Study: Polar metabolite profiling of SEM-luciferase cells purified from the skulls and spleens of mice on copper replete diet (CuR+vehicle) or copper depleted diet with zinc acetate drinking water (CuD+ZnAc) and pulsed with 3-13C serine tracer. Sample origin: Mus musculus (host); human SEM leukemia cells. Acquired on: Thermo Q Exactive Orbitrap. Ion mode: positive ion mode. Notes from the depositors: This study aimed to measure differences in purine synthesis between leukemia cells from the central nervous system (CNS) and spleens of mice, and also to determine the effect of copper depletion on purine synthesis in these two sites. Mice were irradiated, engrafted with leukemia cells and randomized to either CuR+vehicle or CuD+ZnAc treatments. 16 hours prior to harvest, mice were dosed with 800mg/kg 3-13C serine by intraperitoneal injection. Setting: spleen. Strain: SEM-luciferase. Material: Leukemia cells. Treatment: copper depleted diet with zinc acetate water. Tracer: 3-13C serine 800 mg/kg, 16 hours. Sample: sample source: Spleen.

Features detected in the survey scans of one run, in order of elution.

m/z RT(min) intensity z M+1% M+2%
306.037 6.52 1.4e5 - - -
486.326 6.52 1.4e5 - - -
343.243 6.52 1.4e5 - - -
267.187 6.52 1.3e5 - - -
237.013 6.52 1.2e5 - - -
178.158 6.52 1.2e5 - - -
133.079 6.52 1.1e5 - - -
162.106 6.54 8.0e5 - - -
134.081 6.54 2.1e5 - - -
309.029 6.55 1.6e5 - - -
432.362 6.55 1.3e5 - - -
174.997 6.57 3.2e5 - - -
438.196 6.57 2.7e5 - - -
274.179 6.57 2.1e5 - - -
196.096 6.57 1.7e5 - - -
461.181 6.57 1.7e5 - - -
244.123 6.59 2.1e5 - - -
255.002 6.59 1.9e5 - - -
277.031 6.59 1.7e5 - - -
186.105 6.59 1.6e5 - - -
597.937 6.59 1.6e5 - - -
156.987 6.59 1.5e5 - - -
193.001 6.59 1.5e5 - - -
290.231 6.59 1.2e5 - - -
407.089 6.61 2.0e5 - - -
112.075 6.61 2.0e5 - - -
116.074 6.61 1.6e5 - - -
247.123 6.63 3.2e5 - - -
443.279 6.63 2.7e5 - - -
115.050 6.63 1.6e5 - - -
213.121 6.65 4.5e5 - - -
251.982 6.65 2.6e5 - - -
120.044 6.65 1.2e5 - - -
98.071 6.67 2.1e5 - - -
277.080 6.67 1.7e5 - - -
329.047 6.67 1.7e5 - - -
216.084 6.67 1.4e5 - - -
234.144 6.67 1.2e5 - - -
140.081 6.69 7.2e5 - - -
122.071 6.69 6.9e5 - - -
